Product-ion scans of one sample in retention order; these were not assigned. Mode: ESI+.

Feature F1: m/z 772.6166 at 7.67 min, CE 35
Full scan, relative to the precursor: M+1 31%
86.0965|7% 89.0598|2% 111.0918|2% 125.0000|4% 165.0913|2% 184.0738|100% 711.6315|4%

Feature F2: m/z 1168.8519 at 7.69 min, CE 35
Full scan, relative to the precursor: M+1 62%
115.9423|56% 133.0859|99% 156.9777|77% 226.8253|86% 654.6132|94% 814.3965|96% 944.1272|100%

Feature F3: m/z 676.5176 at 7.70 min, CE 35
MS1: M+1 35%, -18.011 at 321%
136.0620|3% 150.0778|100% 658.5561|2% 676.5169|75%

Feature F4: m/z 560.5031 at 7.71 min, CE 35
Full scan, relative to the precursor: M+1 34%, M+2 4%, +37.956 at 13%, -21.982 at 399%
560.3995|1% 560.5026|100% 560.5859|1% 560.5990|1%

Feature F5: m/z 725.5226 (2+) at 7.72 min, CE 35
133.0861|72% 134.0891|15% 147.3355|18% 147.3461|27% 147.3564|56% 147.3656|20% 147.3757|20% 173.4541|28% 173.4632|100% 177.1125|45% 221.1386|15% 231.7720|14% 255.0259|15% 264.6653|14% 430.3739|16% 727.6229|22% 1001.9781|15% 1036.5942|17%

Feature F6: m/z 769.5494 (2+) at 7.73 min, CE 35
133.0861|100% 134.0896|8% 173.4575|71% 173.4671|16% 175.0966|9% 177.1125|44% 199.1257|11% 221.1389|28% 297.3157|12% 341.3420|17% 385.3689|11% 761.5379|15% 769.5511|26% 1004.6176|12% 1031.6261|8% 1048.6501|11% 1092.6737|10% 1301.9352|10%

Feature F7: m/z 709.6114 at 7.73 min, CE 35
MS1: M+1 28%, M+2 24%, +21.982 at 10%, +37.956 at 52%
115.0875|48% 116.0715|10% 327.0812|7% 361.3258|6% 379.3366|23% 380.3206|13% 383.1458|8% 384.1489|8% 397.3470|12% 439.2085|10% 440.2115|15% 495.2717|16% 496.2751|31% 551.3345|6% 552.3380|21% 608.4014|21% 664.4646|36% 709.6165|100%

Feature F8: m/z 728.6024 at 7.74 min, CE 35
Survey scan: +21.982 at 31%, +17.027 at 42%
82.0658|3% 89.0604|10% 95.0863|4% 133.0871|7% 165.0923|2% 177.1136|2% 236.2394|5% 252.2710|8% 264.2461|2% 264.2712|100% 282.2822|8% 284.2972|2% 341.3444|2% 530.5348|12% 548.5460|24% 710.6010|21% 711.5684|5%

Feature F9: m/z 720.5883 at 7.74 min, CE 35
85.0828|6% 95.0863|10% 171.0323|6% 184.0741|11% 221.0868|6% 314.7439|6% 577.5258|8% 578.5287|16% 579.5317|100% 720.5911|14%

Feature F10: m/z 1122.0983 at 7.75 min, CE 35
112.9362|6% 153.1238|8% 234.1340|8% 264.2692|100% 265.2719|21% 406.4152|10% 503.5036|11% 520.5104|40% 521.5135|44% 645.0875|9% 754.8914|10% 960.3682|10%

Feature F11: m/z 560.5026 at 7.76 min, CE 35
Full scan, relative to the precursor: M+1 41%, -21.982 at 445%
560.3995|1% 560.5024|100% 560.5851|1% 560.5997|1%

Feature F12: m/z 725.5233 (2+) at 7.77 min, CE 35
133.0861|100% 173.4626|79% 177.1125|39% 199.1257|10% 221.1387|17% 221.6407|9% 300.0735|10% 341.3431|13% 342.3474|11% 353.2163|11% 385.3681|14% 745.3964|9% 855.5159|10% 916.0446|9% 1081.7992|11% 1213.8945|10% 1416.8962|9% 1436.9426|10%

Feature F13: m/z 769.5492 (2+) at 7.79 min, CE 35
131.0703|10% 133.0861|100% 173.4548|29% 173.4643|49% 177.1125|56% 199.1255|13% 221.1387|26% 309.1913|11% 341.3426|20% 353.2173|8% 385.3689|10% 761.0352|10% 761.5351|10% 769.5498|20% 960.6004|9% 1125.8344|9% 1168.8529|10% 1264.5811|9%

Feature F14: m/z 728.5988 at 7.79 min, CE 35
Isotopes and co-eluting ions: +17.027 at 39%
82.0657|3% 89.0604|16% 133.0870|13% 165.0922|4% 177.1137|4% 208.2075|3% 236.2396|17% 252.2709|8% 264.2712|100% 282.2815|8% 284.2973|3% 341.3453|3% 530.5347|10% 532.5518|4% 548.5461|27% 710.6007|24% 711.5685|7% 728.5943|10%

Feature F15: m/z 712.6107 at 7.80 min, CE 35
83.0860|1% 85.1017|2% 87.0447|2% 89.0604|15% 91.0583|1% 117.0919|2% 133.0871|9% 134.0900|1% 144.1031|5% 162.1140|2% 177.1140|3% 221.1402|2% 236.1516|43% 285.0116|1% 355.0736|3% 456.3737|15% 474.3845|39% 712.6165|100%

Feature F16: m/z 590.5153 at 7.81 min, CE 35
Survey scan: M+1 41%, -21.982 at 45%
78.9733|25% 89.0598|55% 139.8178|30% 195.1235|44% 287.8112|24% 590.5121|100%

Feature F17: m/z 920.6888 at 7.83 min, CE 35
133.0863|100% 159.1157|39% 276.8253|39% 414.1831|41% 549.3827|41% 550.2618|40% 639.1688|51% 666.5873|48% 717.3380|42% 741.4536|45% 853.2523|51% 904.6673|62%

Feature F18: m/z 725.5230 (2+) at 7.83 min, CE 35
133.0861|100% 173.4573|58% 173.4667|16% 177.1125|47% 221.1384|21% 309.1917|10% 341.3426|14% 353.2181|13% 385.3689|10% 717.0107|10% 725.5222|23% 828.5140|9% 916.5674|9% 1092.6744|11% 1168.8506|10% 1212.8792|8% 1213.8956|9% 1257.8977|9%

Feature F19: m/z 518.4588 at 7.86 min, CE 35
71.0855|27% 89.0598|100% 133.0862|37% 151.0968|73% 421.9586|30%

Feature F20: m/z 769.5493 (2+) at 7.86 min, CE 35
133.0861|100% 173.4580|69% 173.4673|10% 175.0965|11% 177.1125|43% 199.1257|12% 221.1388|26% 341.3425|18% 386.3739|11% 397.2449|10% 761.5381|16% 769.5479|19% 1048.6455|9% 1168.8530|9% 1212.8804|11% 1213.8810|12% 1300.9240|10% 1301.9253|11%

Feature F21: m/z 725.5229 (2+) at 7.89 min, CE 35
133.0861|60% 134.0897|11% 147.3546|13% 147.3629|12% 147.3735|9% 173.4572|39% 173.4664|11% 177.1123|22% 221.1389|21% 236.1499|9% 341.3420|10% 685.4373|100% 686.4406|70% 708.6026|11% 718.0092|10% 727.0237|12% 727.6085|13% 1303.9514|9%

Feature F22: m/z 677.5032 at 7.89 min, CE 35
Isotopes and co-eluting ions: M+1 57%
151.0618|100% 383.3335|3% 677.4968|2%

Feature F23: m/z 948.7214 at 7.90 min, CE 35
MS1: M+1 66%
98.8713|16% 110.8925|21% 133.0861|100% 177.1118|30% 177.9291|28% 237.9781|34% 819.5850|41% 932.6971|63%

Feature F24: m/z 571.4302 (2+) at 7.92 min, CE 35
133.0860|65% 134.0895|15% 173.4610|100% 177.1123|34% 178.1166|10% 196.9302|9% 199.1257|12% 222.6437|9% 252.0350|12% 285.4272|9% 295.1104|12% 371.2295|13% 373.2325|24% 555.4406|25% 573.3636|14% 578.6743|11% 932.4261|11% 972.7856|12%

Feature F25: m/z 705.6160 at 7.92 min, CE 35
89.0604|14% 95.0561|8% 96.9325|7% 109.1023|7% 115.0875|77% 133.0870|12% 307.2084|8% 370.1825|8% 387.3427|10% 405.3527|38% 423.3613|16% 492.4406|8% 705.6205|100%

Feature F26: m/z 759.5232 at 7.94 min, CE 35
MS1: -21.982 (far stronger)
97.0761|100% 116.1455|2% 121.0385|2% 138.1194|3% 184.0737|11% 184.8900|2% 302.1860|4% 562.7261|3%

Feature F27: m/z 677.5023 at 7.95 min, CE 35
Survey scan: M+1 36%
110.0351|2% 151.0619|100% 677.4945|3%

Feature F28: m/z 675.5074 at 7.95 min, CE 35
88.0847|40% 89.0598|100% 103.0540|43% 111.1125|40% 132.0688|40% 133.0861|72% 320.9275|41% 393.4627|38% 494.1269|39% 525.9750|46% 675.5068|50%

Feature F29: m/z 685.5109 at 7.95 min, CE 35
173.4605|100% 670.4142|24%

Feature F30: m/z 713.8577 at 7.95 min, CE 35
87.0153|69% 99.8948|66% 113.1333|74% 129.1249|62% 334.8234|79% 498.2807|85% 668.4779|100% 672.1198|72% 708.8099|76%

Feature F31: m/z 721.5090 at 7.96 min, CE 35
107.1417|13% 122.0678|14% 153.0484|13% 184.0756|100% 185.0789|14% 331.1251|16% 441.3340|15% 555.0746|13% 561.8961|18% 721.5187|69%

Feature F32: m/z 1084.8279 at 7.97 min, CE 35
422.3797|100%

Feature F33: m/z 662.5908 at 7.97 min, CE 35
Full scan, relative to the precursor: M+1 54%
96.0160|23% 139.9178|20% 175.8744|23% 245.9825|20% 301.2530|27% 439.0680|23% 439.2061|33% 602.6104|27% 662.5888|100%

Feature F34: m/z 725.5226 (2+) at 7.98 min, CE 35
133.0860|17% 134.0893|2% 173.4622|14% 177.1125|8% 221.1389|4% 221.6404|2% 236.1493|2% 685.4370|100% 717.5095|3% 917.5738|2% 961.5933|2% 1081.7980|3% 1125.8264|3%

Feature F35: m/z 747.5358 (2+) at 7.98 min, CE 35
133.0861|60% 134.0893|14% 173.4613|100% 177.1124|35% 180.3879|10% 184.0736|32% 201.4234|11% 221.1388|14% 222.8756|10% 237.7762|11% 294.7748|12% 306.4792|11% 351.8828|11% 360.9196|12% 513.8909|13% 551.4988|13% 749.4143|44% 749.5374|29%

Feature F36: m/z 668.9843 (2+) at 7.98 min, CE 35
133.0861|70% 139.5506|11% 145.9200|11% 147.3440|15% 147.3536|37% 147.3641|38% 147.3747|15% 154.1461|11% 173.4612|100% 177.1125|28% 221.1389|15% 278.0042|13% 411.7307|13% 414.0546|13% 499.2799|15% 555.3401|15% 612.4069|20% 628.4687|18%

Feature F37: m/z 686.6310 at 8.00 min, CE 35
89.0598|76% 95.0851|63% 133.0860|100% 270.9639|61% 466.5154|69%

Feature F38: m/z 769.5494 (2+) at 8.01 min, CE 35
133.0861|100% 154.0717|8% 173.4543|25% 173.4636|71% 177.1125|49% 199.1260|15% 229.6525|13% 243.1516|11% 341.3422|13% 353.2185|13% 685.4367|16% 761.5363|10% 769.5484|18% 842.9457|9% 916.5710|13% 953.9423|8% 1048.6379|9% 1099.8926|9%

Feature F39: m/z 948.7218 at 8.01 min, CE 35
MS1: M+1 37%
133.0861|100% 177.1123|31% 217.0572|29% 223.2025|31% 264.2692|28% 291.1988|27% 302.3588|26% 323.6985|27% 391.1332|28% 417.1935|33% 417.2220|41% 449.2643|28% 509.9872|31% 534.1047|31% 581.1318|29% 780.8259|35% 889.8409|32% 932.6947|60%

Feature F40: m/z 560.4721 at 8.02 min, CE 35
77.0299|72% 89.0598|95% 92.1044|86% 112.9975|100% 141.1061|75% 225.0130|78% 288.9227|81% 318.2984|90%

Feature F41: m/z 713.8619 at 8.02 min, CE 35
89.0604|62% 96.8753|66% 139.0099|47% 142.1715|50% 355.0731|53% 356.0728|45% 429.6993|48% 668.4799|100%

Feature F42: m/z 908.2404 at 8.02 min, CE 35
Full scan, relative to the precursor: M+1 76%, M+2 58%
149.0451|9% 167.0558|9% 223.0642|14% 225.0435|28% 227.0229|6% 268.9793|12% 281.0518|11% 283.0313|9% 285.0104|46% 299.0626|74% 303.0207|5% 341.0191|8% 355.0713|100% 359.0297|47% 371.1026|42% 373.0820|6% 429.0901|38% 445.1214|13%

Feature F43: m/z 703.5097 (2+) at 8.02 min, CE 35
133.0860|56% 134.0899|19% 147.3454|19% 147.3563|60% 147.3662|31% 147.3766|20% 173.4575|100% 173.4665|20% 177.1126|18% 237.1877|15% 238.4774|15% 277.2643|33% 353.0734|16% 628.4930|15% 696.4927|20% 705.5126|50% 705.6164|55% 757.2116|20%

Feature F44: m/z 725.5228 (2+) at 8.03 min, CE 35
131.0704|9% 133.0860|86% 134.0894|10% 173.4616|46% 177.1125|34% 178.1161|10% 199.1258|10% 221.1388|24% 236.1497|47% 283.1760|9% 341.3419|10% 456.3705|15% 470.3850|11% 474.3802|38% 488.3965|34% 685.4375|100% 717.5117|9% 872.5447|8%

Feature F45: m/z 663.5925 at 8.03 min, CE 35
181.0228|2% 202.1218|2% 251.0474|4% 327.0793|34% 383.1428|40% 439.2050|56% 495.2677|100% 551.3298|78% 607.3929|86% 636.8188|2% 663.5922|12%

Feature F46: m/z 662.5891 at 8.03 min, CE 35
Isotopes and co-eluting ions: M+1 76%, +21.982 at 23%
168.0949|3% 172.8948|4% 187.0437|3% 568.0538|4% 662.5891|100%

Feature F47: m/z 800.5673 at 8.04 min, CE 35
86.0965|6% 125.0001|6% 184.0738|100%

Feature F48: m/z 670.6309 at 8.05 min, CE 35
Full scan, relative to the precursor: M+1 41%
89.0597|2% 95.1333|1% 98.9787|1% 133.0862|1% 167.0856|2% 201.9907|1% 283.2642|1% 534.5015|1% 597.4895|1% 607.4727|1% 624.4397|1% 670.6301|100%

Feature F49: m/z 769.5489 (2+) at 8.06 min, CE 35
133.0861|80% 161.1173|9% 173.4601|100% 177.1124|37% 199.1255|15% 221.1389|25% 265.1651|10% 297.3162|11% 353.2183|13% 385.3702|11% 761.0356|15% 761.5380|12% 769.5510|25% 1005.6138|9% 1048.6365|10% 1168.8456|13% 1257.8983|11% 1301.9255|10%

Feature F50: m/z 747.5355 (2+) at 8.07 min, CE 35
133.0861|100% 134.0895|29% 165.0914|26% 173.4552|91% 173.4648|97% 177.1126|50% 184.0741|18% 243.6531|19% 282.2807|30% 313.2747|36% 431.3893|19% 551.5076|26% 579.5381|26% 661.5393|42% 730.5909|20% 749.0448|34% 1113.1599|20% 1163.3010|19%

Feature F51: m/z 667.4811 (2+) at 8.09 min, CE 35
133.0861|46% 135.7637|11% 173.4576|100% 173.4668|17% 177.1125|35% 202.0699|11% 265.1400|10% 283.2638|13% 311.2945|18% 322.6653|10% 330.9661|12% 417.3256|9% 669.6127|24% 921.1337|12% 967.6360|11% 985.0698|11% 1268.5321|11% 1301.1578|11%

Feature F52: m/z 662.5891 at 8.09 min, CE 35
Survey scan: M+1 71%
104.1032|1% 145.1250|1% 199.2516|1% 336.3270|1% 353.3507|1% 354.7353|1% 362.0008|1% 408.4020|1% 498.7997|1% 531.8944|1% 604.5932|1% 617.6008|2% 662.5891|100%

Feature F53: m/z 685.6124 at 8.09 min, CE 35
89.0599|100% 133.0863|54% 177.1129|34% 256.1671|27% 265.7651|29% 407.0882|28%

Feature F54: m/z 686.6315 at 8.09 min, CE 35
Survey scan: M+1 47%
83.0492|64% 88.0993|37% 89.0601|82% 113.0599|100% 133.0862|58% 173.0810|52% 241.2164|56% 250.9881|46% 303.2605|38% 327.1754|44% 383.1675|52% 389.2686|43% 473.4767|41% 552.5579|43%

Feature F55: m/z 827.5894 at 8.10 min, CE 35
95.0856|57% 108.8546|55% 118.8364|51% 123.9463|52% 125.8974|52% 183.8797|68% 184.0731|100% 202.9176|71% 252.8788|74%

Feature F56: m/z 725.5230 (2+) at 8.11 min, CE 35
133.0861|72% 147.3415|12% 147.3518|18% 147.3618|26% 147.3709|16% 173.4604|77% 177.1126|18% 236.1498|100% 456.3701|26% 470.3871|15% 474.3811|87% 488.3960|69% 708.6052|18% 709.6115|12% 727.0267|22% 727.6289|64% 1214.8887|14% 1332.1132|12%

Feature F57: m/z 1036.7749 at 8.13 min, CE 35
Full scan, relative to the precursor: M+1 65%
114.0890|35% 133.0862|100% 177.1123|69% 243.9737|56% 296.9567|62% 656.7742|68% 728.2052|64% 868.7358|66% 973.0647|71%

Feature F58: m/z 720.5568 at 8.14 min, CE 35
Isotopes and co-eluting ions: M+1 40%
95.0863|9% 97.1018|3% 109.1019|3% 111.1177|3% 268.2655|2% 343.1793|2% 579.5406|100% 605.5535|2%

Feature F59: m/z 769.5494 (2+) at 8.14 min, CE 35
133.0861|100% 173.4574|77% 173.4666|18% 177.1126|46% 199.1264|15% 221.1387|25% 243.1525|9% 283.1763|11% 341.3430|16% 353.2187|16% 385.3701|12% 397.2448|12% 761.0370|10% 761.5359|16% 769.5500|18% 1048.6522|13% 1212.8733|11% 1300.9271|13%

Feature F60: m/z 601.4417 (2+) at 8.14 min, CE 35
117.0910|13% 131.0702|10% 133.0861|100% 134.0896|17% 173.4552|38% 173.4649|43% 177.1125|53% 199.1257|12% 221.1388|15% 364.2929|10% 416.2615|16% 417.2619|10% 469.4066|13% 585.4509|13% 724.4410|12% 741.4708|15% 829.5210|13% 965.7231|12%

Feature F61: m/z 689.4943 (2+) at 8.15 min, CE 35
151.0619|100% 173.4549|3% 173.4645|5% 691.5245|7%

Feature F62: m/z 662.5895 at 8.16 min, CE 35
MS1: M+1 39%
105.0704|1% 109.0249|1% 121.8326|1% 336.3255|1% 353.3531|1% 489.2284|1% 545.8049|1% 617.5984|2% 662.5890|100%

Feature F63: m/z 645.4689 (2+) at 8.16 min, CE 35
121.1013|18% 123.1172|17% 135.1172|12% 137.1326|16% 149.1328|14% 161.1327|18% 173.4544|18% 173.4636|59% 187.0758|38% 225.0917|91% 227.1071|32% 239.1074|16% 251.1075|45% 265.1233|12% 307.1704|21% 647.4678|42% 647.5560|16% 647.6217|100%

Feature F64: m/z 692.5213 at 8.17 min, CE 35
95.0858|3% 110.0351|3% 151.0618|100% 152.0586|3% 152.0652|16% 577.5219|4% 692.5193|3%

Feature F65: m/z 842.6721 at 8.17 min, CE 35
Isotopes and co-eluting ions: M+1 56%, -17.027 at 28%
89.0596|36% 149.0633|49% 229.1503|56% 239.9726|53% 349.3485|60% 414.3583|100% 438.6944|61% 488.5865|66% 538.4279|56% 782.2543|58% 842.6810|72%

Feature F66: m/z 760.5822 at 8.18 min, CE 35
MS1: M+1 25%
86.0965|4% 89.0598|3% 125.0000|5% 133.0863|3% 184.0737|100% 407.3397|2% 709.6135|3%

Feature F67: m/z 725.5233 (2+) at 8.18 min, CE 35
131.0704|7% 133.0861|79% 134.0892|8% 173.4588|100% 177.1125|47% 199.1261|13% 221.1385|17% 265.1650|9% 341.3419|19% 355.7946|11% 385.3685|9% 717.5090|9% 725.5206|15% 740.5973|8% 960.6077|9% 1081.8131|9% 1168.8320|11% 1212.8768|9%

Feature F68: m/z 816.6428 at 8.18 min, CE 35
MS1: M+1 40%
89.0598|86% 112.9152|28% 117.0914|31% 127.0141|26% 128.9519|30% 133.0862|100% 139.9274|35% 184.0736|43% 229.1586|34% 707.0096|47%

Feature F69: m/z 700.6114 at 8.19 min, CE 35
85.1017|33% 87.0448|15% 89.0604|100% 97.1021|18% 117.0919|18% 133.0821|16% 133.0871|55% 151.0347|14% 177.1136|31% 182.0733|14% 210.2149|18% 313.3126|25% 368.0775|16% 430.1785|15% 496.8731|15% 658.9504|14% 683.5388|29%

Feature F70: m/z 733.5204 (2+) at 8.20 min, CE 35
133.0861|49% 147.3583|30% 147.3676|15% 147.3772|15% 173.4564|50% 173.4659|28% 177.1127|26% 184.0737|62% 221.1389|15% 380.3174|35% 575.5607|29% 579.5359|24% 593.5701|31% 717.5225|13% 735.0237|13% 735.5488|12% 735.6633|100% 1076.8757|13%

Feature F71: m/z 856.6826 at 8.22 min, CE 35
118.1268|44% 558.6277|76% 574.5352|85% 617.4001|67% 821.7305|85% 838.6161|88% 856.6942|100%

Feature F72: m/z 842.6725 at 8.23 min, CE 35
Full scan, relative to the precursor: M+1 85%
98.0073|8% 119.0859|11% 139.0798|13% 147.8606|12% 201.2362|12% 242.1135|14% 414.3572|18% 444.7852|13% 492.2788|14% 531.9559|16% 569.0837|14% 754.4557|14% 797.6454|100% 837.8130|17%

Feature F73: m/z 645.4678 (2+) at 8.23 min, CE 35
121.1013|15% 133.0863|19% 147.1171|14% 149.1326|20% 173.4564|63% 173.4659|26% 187.0759|20% 201.1650|10% 225.0916|62% 227.1075|18% 244.0484|10% 251.1072|20% 265.1230|14% 314.0653|10% 647.4618|76% 647.5542|22% 647.6237|100% 1010.9606|11%

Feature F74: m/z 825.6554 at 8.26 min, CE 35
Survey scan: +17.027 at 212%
96.9116|67% 116.1021|50% 141.9660|61% 165.0912|100% 194.1139|60% 259.7505|80% 270.7101|74% 330.8201|72% 368.0929|77% 670.7831|93%

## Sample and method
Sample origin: Homo sapiens
Acquired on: Obitrap ID-X Tribrid
Material: tibial bone
Method: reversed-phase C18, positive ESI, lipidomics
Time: 219 days post-mortem
Decomposition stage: Skeletonised
Clinical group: deceased body donor
Dataset: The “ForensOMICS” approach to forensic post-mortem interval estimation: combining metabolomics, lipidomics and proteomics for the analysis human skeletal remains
